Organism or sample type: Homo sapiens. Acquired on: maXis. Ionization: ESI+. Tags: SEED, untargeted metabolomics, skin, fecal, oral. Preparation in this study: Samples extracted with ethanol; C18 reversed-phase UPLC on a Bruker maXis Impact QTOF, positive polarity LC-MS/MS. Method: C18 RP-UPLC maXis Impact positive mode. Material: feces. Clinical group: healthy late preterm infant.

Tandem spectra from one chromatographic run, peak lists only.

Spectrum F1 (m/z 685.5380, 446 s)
71.090:78, 85.105:144, 87.048:69, 89.064:673,
99.122:43, 111.121:39, 113.137:65, 117.095:84,
127.153:73, 131.076:46, 133.091:999, 134.095:56,
141.170:39, 175.104:37, 177.120:416, 183.218:161,
221.147:81, 227.246:35, 271.275:57, 315.302:53,
362.247:57, 384.262:46

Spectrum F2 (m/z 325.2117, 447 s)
128.991:12, 131.045:12, 131.091:15, 147.002:19,
149.056:21, 205.019:21, 207.061:11, 249.049:20,
251.090:15, 269.145:118, 321.134:12, 325.212:999

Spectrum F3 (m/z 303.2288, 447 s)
71.017:232, 89.027:999, 90.032:25, 99.012:64,
117.023:34, 145.092:199

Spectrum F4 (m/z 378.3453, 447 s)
71.089:374, 85.105:559, 89.063:999, 90.066:114,
99.117:60, 107.075:98, 127.153:55, 133.091:834,
134.095:90, 139.058:67, 151.104:238, 177.121:181,
181.047:54, 195.131:514, 196.134:66, 230.163:164,
251.092:53, 277.104:100, 355.236:52

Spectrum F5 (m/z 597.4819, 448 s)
71.090:93, 85.105:168, 87.048:39, 89.064:747,
90.068:37, 99.122:62, 111.121:37, 113.137:61,
117.096:61, 127.154:81, 133.091:999, 134.095:73,
177.119:401, 178.122:39, 183.218:126, 221.148:62,
227.247:35, 271.276:43, 318.219:53, 340.232:41,
384.262:73, 415.271:62

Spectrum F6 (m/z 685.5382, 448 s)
71.090:43, 85.105:136, 87.048:62, 89.064:588,
99.122:50, 113.137:61, 117.096:81, 127.153:68,
131.076:37, 133.091:999, 134.095:68, 175.103:35,
177.119:392, 178.124:43, 183.219:196, 221.147:87,
227.246:38, 271.274:48, 315.303:53, 362.247:50,
472.318:52, 503.328:36

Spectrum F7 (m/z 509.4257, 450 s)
71.090:109, 85.105:179, 87.049:46, 89.064:846,
90.067:36, 107.073:31, 117.096:42, 127.152:45,
133.091:999, 134.095:59, 177.119:347, 183.218:71,
195.131:39, 221.148:36, 239.157:32, 274.190:47,
283.187:49, 296.205:582, 296.707:165, 297.208:30,
327.216:77, 507.325:64

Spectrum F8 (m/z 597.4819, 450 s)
71.088:61, 85.105:137, 87.048:50, 89.064:692,
97.105:54, 99.122:40, 113.138:44, 117.096:44,
127.154:65, 133.091:999, 134.095:80, 177.119:413,
183.218:147, 221.148:66, 227.246:39, 245.235:51,
263.247:67, 281.259:83, 299.271:73, 384.261:157,
384.763:61, 415.271:47

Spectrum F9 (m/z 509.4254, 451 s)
71.090:134, 85.105:210, 87.048:49, 89.064:999,
90.067:47, 97.106:34, 99.121:32, 113.137:36,
117.096:49, 127.153:56, 133.091:934, 134.095:76,
177.120:346, 183.218:70, 239.158:54, 274.189:66,
283.187:52, 296.206:295, 296.708:82, 327.215:96,
465.401:31, 507.332:48

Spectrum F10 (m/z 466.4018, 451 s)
71.090:151, 85.106:261, 87.048:42, 89.064:999,
90.067:45, 99.121:32, 111.121:31, 113.138:44,
127.154:34, 133.091:921, 134.094:87, 153.001:37,
161.071:54, 162.988:46, 177.119:308, 180.997:287,
183.217:46, 195.131:60, 199.009:55, 239.159:96,
252.178:121, 283.186:123

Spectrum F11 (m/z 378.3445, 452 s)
69.075:42, 71.090:222, 85.106:353, 89.064:999,
90.069:46, 95.088:64, 97.108:57, 105.074:51,
107.074:90, 117.073:52, 127.152:47, 131.090:44,
133.092:860, 134.094:46, 145.107:173, 147.124:46,
151.102:155, 159.122:143, 161.140:41, 177.119:132,
195.131:377, 230.162:129

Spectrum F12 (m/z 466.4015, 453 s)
71.089:136, 85.105:217, 87.048:45, 89.064:999,
90.067:41, 99.121:46, 107.076:34, 133.091:781,
134.095:55, 135.122:37, 141.170:37, 151.102:37,
162.985:37, 177.120:273, 180.997:131, 183.216:37,
195.129:45, 199.007:33, 239.158:70, 252.176:72,
283.186:102, 399.343:40

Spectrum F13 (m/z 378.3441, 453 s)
71.090:161, 83.089:31, 85.105:217, 86.108:33,
87.049:24, 89.064:999, 90.068:35, 91.058:40,
105.074:25, 107.078:43, 113.137:23, 133.091:546,
134.095:73, 139.058:42, 145.108:54, 151.101:148,
157.109:26, 159.124:51, 177.119:145, 183.219:27,
195.131:336, 230.160:58

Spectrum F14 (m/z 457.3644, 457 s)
133.105:11, 135.122:20, 154.093:12, 175.118:10,
189.170:47, 207.181:105, 208.186:15, 215.154:23,
229.167:103, 230.169:19, 231.182:10, 233.162:72,
234.166:12, 243.183:9, 247.179:40, 283.214:10,
399.322:20, 419.347:10, 437.357:67, 438.358:23,
455.366:79, 457.365:999

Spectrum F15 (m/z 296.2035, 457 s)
119.005:73, 137.021:57, 139.058:233, 145.022:82,
148.064:61, 161.071:363, 163.033:278, 181.045:247,
183.084:324, 189.048:189, 205.043:51, 205.098:240,
206.101:56, 207.061:554, 225.071:166, 233.078:303,
251.090:683, 252.092:60, 259.095:63, 274.188:164,
277.106:397, 296.203:999

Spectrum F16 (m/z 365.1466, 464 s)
105.036:73, 151.105:43, 299.141:54, 363.201:37,
365.147:999

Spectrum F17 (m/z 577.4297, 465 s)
397.359:164, 398.362:48, 575.430:999, 577.435:65

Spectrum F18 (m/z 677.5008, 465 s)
133.090:9, 184.080:5, 337.115:112, 338.118:22,
355.293:7, 365.146:224, 366.150:36, 367.149:6,
674.469:10, 675.481:21, 677.501:999

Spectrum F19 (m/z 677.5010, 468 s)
337.114:51, 338.119:9, 365.146:109, 366.149:15,
675.476:7, 677.501:999

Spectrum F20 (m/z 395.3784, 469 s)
81.072:219, 93.074:120, 95.088:262, 105.073:269,
107.089:229, 109.105:197, 117.073:147, 119.089:199,
121.105:144, 123.121:116, 131.089:346, 133.105:584,
135.120:133, 145.105:975, 147.121:599, 157.106:277,
159.121:999, 161.137:198, 173.137:270, 199.153:187,
213.170:235, 395.379:697

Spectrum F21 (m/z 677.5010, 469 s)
133.090:5, 337.114:68, 338.120:13, 365.147:138,
366.150:26, 675.473:8, 677.500:999

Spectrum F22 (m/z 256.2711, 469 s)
88.079:136, 102.094:66, 116.113:39, 186.188:38,
256.270:999

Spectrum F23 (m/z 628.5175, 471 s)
85.105:88, 89.063:484, 127.153:56, 133.089:999,
134.092:62, 149.065:78, 177.118:359, 178.120:69,
197.232:200, 221.142:80, 285.285:58, 325.207:80,
329.313:65, 337.115:103, 371.242:62, 415.268:160,
611.492:213, 612.490:92, 625.401:88, 625.452:62,
626.414:65, 628.514:198

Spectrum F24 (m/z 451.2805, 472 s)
71.088:24, 89.063:38, 95.088:26, 133.091:59,
177.121:24, 187.154:28, 189.170:30, 195.123:29,
205.166:82, 215.147:37, 229.165:92, 233.161:101,
239.158:34, 243.175:26, 247.178:50, 257.233:25,
395.214:96, 425.356:40, 435.340:89, 449.297:34,
449.347:34, 451.281:999

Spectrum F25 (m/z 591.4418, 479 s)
393.363:21, 411.373:999, 412.377:321, 413.381:50,
429.383:38, 589.444:201

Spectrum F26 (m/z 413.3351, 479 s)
81.073:24, 95.088:22, 109.105:16, 121.104:11,
133.105:11, 135.120:19, 145.106:11, 149.139:11,
157.106:29, 159.121:25, 163.153:11, 173.136:14,
175.116:20, 197.135:11, 199.152:14, 211.155:10,
215.153:12, 393.361:16, 394.367:17, 411.324:26,
411.373:158, 413.335:999

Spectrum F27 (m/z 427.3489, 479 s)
85.032:40, 109.103:27, 135.121:32, 145.105:43,
147.122:34, 149.137:32, 157.104:35, 159.121:31,
175.117:27, 243.179:46, 273.229:97, 274.230:29,
297.232:25, 311.303:235, 312.308:36, 353.296:44,
381.324:516, 382.328:121, 383.336:34, 393.361:27,
411.375:32, 427.346:999

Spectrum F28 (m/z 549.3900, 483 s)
230.116:5, 233.083:9, 259.120:7, 337.113:36,
421.234:5, 545.422:8, 546.420:121, 546.498:5,
547.299:6, 547.376:57, 547.419:43, 549.391:999

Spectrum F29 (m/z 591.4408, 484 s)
411.372:795, 412.376:252, 413.381:40, 429.382:32,
589.444:999

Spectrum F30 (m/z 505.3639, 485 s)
101.062:9, 135.119:7, 337.177:11, 377.201:7,
485.354:9, 501.386:9, 502.391:144, 503.295:7,
503.349:27, 503.395:46, 505.363:999

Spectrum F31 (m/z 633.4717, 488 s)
133.099:24, 215.132:56, 297.028:40, 319.234:63,
321.251:34, 333.173:27, 333.220:30, 335.227:38,
337.114:45, 338.104:26, 507.342:24, 630.443:50,
631.443:287, 633.470:999

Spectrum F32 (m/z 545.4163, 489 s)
125.098:7, 165.095:7, 175.153:7, 215.157:8,
233.082:17, 283.270:23, 337.114:26, 338.119:7,
542.352:8, 543.397:20, 545.415:999

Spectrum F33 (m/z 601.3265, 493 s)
159.021:15, 177.033:33, 179.072:118, 197.084:15,
215.050:12, 259.041:140, 315.105:351, 316.107:40,
443.191:35, 445.207:18, 471.187:100, 472.191:16,
489.197:12, 499.257:98, 500.258:22, 501.269:48,
527.249:150, 528.254:37, 545.262:160, 546.265:42,
599.429:22, 601.326:999

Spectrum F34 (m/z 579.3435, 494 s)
152.998:73, 162.983:84, 180.994:456, 181.998:23,
199.004:97, 207.010:24, 216.995:73, 219.010:85,
235.005:344, 236.009:26, 237.058:91, 244.990:191,
263.001:999, 264.004:85, 281.012:46, 291.069:43,
293.122:31, 319.065:148, 337.076:27, 375.130:54,
393.142:50, 449.203:78

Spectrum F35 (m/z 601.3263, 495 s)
159.022:16, 177.033:32, 179.072:127, 197.082:18,
215.049:17, 259.040:154, 260.045:15, 315.104:376,
316.109:53, 427.195:19, 443.191:36, 445.207:21,
471.188:94, 472.190:21, 499.255:121, 500.257:29,
501.270:46, 527.250:153, 528.254:39, 545.263:167,
546.267:54, 601.326:999

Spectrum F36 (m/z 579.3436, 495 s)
152.998:59, 162.983:72, 180.994:454, 191.014:26,
199.005:108, 216.995:74, 219.010:91, 235.006:344,
236.009:26, 237.057:82, 244.990:171, 263.001:999,
264.005:99, 275.075:33, 281.011:41, 291.069:40,
293.121:31, 319.065:154, 337.077:31, 375.129:56,
393.140:52, 449.204:72

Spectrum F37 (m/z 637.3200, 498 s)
147.120:61, 239.053:39, 295.115:22, 337.031:205,
338.036:20, 393.095:336, 394.100:51, 469.129:39,
525.192:300, 526.196:83, 581.256:999, 582.260:333,
583.262:57, 637.320:394

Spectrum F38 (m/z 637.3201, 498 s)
147.121:84, 239.052:43, 295.117:29, 337.031:277,
338.034:38, 393.095:388, 394.098:73, 469.128:59,
525.192:328, 526.197:87, 581.256:999, 582.260:338,
583.262:59, 637.320:377

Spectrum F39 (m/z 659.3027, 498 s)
391.167:11, 582.265:18, 583.260:31, 639.326:34,
656.461:22, 657.470:302, 659.302:999

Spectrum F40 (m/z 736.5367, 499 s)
101.073:38, 137.063:47, 142.090:54, 154.090:177,
172.099:115, 190.110:138, 215.129:37, 337.109:35,
384.387:38, 426.411:30, 538.456:201, 539.468:68,
556.470:999, 557.472:368, 558.481:68, 574.479:191,
575.486:69, 733.417:46, 733.493:122, 734.486:54,
734.523:44, 736.537:60

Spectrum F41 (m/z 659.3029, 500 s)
138.099:39, 155.109:52, 173.133:40, 337.115:53,
496.442:48, 545.342:34, 656.452:58, 657.470:821,
659.303:999

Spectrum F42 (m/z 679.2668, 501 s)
337.112:483, 338.117:90, 365.144:999, 366.148:232,
367.152:26, 393.101:35, 525.198:36, 526.192:27,
581.255:124, 582.266:30, 637.320:98, 638.326:43,
675.482:97, 676.485:198, 677.487:89

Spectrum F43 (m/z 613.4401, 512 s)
129.021:6, 133.088:10, 140.069:6, 147.120:5,
155.110:7, 275.112:6, 309.285:12, 310.288:10,
311.291:7, 317.182:19, 427.364:10, 428.371:7,
537.329:8, 610.356:16, 610.446:9, 610.921:5,
611.419:105, 611.921:61, 613.441:999

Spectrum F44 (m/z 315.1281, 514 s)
105.036:305, 106.039:31, 149.063:999, 150.065:103

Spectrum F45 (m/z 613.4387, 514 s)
119.090:19, 133.089:22, 309.282:23, 317.177:40,
318.182:26, 425.347:29, 427.365:24, 537.315:23,
610.361:62, 610.416:24, 610.506:19, 611.359:24,
611.419:168, 611.923:99, 613.442:999

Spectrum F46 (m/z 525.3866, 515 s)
109.104:21, 211.098:110, 313.281:55, 522.365:28,
523.372:743, 525.386:999

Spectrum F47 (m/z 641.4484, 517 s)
117.093:16, 140.072:15, 149.063:23, 157.106:13,
175.137:20, 233.179:13, 303.148:36, 305.165:26,
325.204:74, 331.214:11, 337.107:46, 366.355:11,
389.257:18, 425.348:12, 563.391:23, 621.433:11,
638.437:30, 638.510:13, 639.376:13, 639.458:31,
639.932:10, 641.449:999

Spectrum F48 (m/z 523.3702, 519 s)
309.288:99, 339.295:49, 521.352:288, 523.371:999

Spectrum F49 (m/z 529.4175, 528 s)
133.104:14, 199.134:28, 527.392:26, 529.418:999

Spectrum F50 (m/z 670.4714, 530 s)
99.082:12, 115.076:8, 117.094:28, 157.108:22,
175.137:16, 233.181:9, 313.203:12, 331.218:15,
365.143:15, 389.257:19, 407.204:27, 447.298:29,
505.341:16, 563.386:15, 564.394:8, 621.429:18,
650.622:13, 667.412:9, 667.517:49, 668.475:10,
668.531:19, 670.469:999

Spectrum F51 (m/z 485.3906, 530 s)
199.135:24, 466.397:64, 483.336:23, 483.372:36,
485.391:999

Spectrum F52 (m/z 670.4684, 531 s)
99.082:10, 117.093:21, 175.137:45, 278.993:13,
283.271:10, 313.205:17, 325.205:11, 365.141:13,
389.260:20, 407.212:32, 447.299:17, 505.349:17,
506.344:11, 563.387:17, 617.310:10, 621.429:23,
650.622:18, 667.414:13, 667.523:39, 668.457:16,
668.518:19, 670.468:999

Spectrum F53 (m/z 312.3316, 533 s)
88.077:126, 89.080:14, 105.036:149, 149.062:370,
150.066:13, 242.288:13, 310.319:18, 312.331:999

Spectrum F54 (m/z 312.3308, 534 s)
88.078:119, 105.035:328, 135.083:37, 149.063:653,
150.065:79, 312.332:999

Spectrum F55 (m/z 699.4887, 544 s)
115.077:15, 117.092:53, 175.135:22, 184.075:225,
186.125:11, 215.149:10, 233.181:16, 313.204:15,
329.199:11, 331.213:15, 349.186:20, 379.366:15,
389.259:17, 447.303:27, 505.339:18, 563.385:18,
621.426:30, 679.468:18, 696.481:28, 697.466:19,
697.559:14, 699.488:999

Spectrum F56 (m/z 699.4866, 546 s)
99.082:30, 115.077:46, 117.095:49, 157.113:20,
175.134:53, 184.076:653, 185.081:23, 186.127:22,
197.155:17, 227.129:27, 233.177:20, 349.191:25,
389.247:24, 423.371:29, 447.296:37, 505.338:29,
563.383:25, 621.430:30, 679.481:27, 696.985:21,
697.483:37, 699.486:999

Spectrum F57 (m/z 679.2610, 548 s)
115.076:31, 117.093:27, 175.135:21, 337.109:442,
338.112:112, 339.117:22, 365.140:999, 366.145:179,
677.456:48

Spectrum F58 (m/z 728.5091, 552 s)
117.093:39, 157.106:19, 175.134:42, 184.078:21,
244.170:12, 313.201:18, 389.260:29, 390.263:14,
447.300:28, 505.342:19, 506.344:12, 563.384:28,
564.381:12, 621.429:18, 679.468:22, 724.979:36,
725.507:125, 725.845:152, 726.177:99, 726.514:57,
726.836:13, 728.508:999

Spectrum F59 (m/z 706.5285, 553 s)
87.046:266, 99.083:159, 101.098:40, 108.088:262,
115.077:171, 117.093:493, 137.107:86, 157.124:224,
159.143:57, 175.135:347, 176.137:39, 184.075:999,
185.081:52, 233.179:173, 295.019:39, 309.234:42,
365.140:677, 366.144:141, 651.349:48, 702.963:89,
703.470:112, 703.530:85

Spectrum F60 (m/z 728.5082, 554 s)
117.093:20, 157.107:14, 175.136:30, 184.075:27,
186.126:20, 233.178:14, 313.204:13, 331.212:11,
389.257:28, 447.300:30, 448.304:11, 505.339:29,
563.383:27, 621.430:18, 679.468:14, 724.978:16,
725.506:84, 725.844:95, 726.176:70, 726.513:37,
726.847:11, 728.509:999

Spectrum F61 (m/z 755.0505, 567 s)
115.076:343, 117.093:728, 157.106:524, 157.124:387,
175.135:638, 186.125:575, 215.148:274, 233.175:329,
313.205:381, 331.214:260, 389.256:751, 447.296:999,
505.341:619, 506.342:285, 563.381:761, 564.389:230,
621.426:739, 622.427:259, 679.471:490, 680.472:264,
737.508:568, 751.534:282

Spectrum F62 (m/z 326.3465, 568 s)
88.076:31, 102.094:37, 115.965:26, 116.974:127,
118.969:118, 139.990:106, 141.985:86, 175.117:33,
187.111:44, 228.233:29, 228.895:40, 233.903:44,
253.914:27, 326.346:999

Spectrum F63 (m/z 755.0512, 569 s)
115.076:382, 117.092:835, 157.106:442, 175.133:833,
186.124:310, 233.175:344, 313.201:254, 331.211:316,
389.255:719, 447.298:722, 448.305:319, 503.325:244,
505.341:999, 563.383:601, 621.427:562, 679.468:657,
680.473:281, 737.513:295, 738.517:264, 751.530:282,
753.476:258, 753.551:392
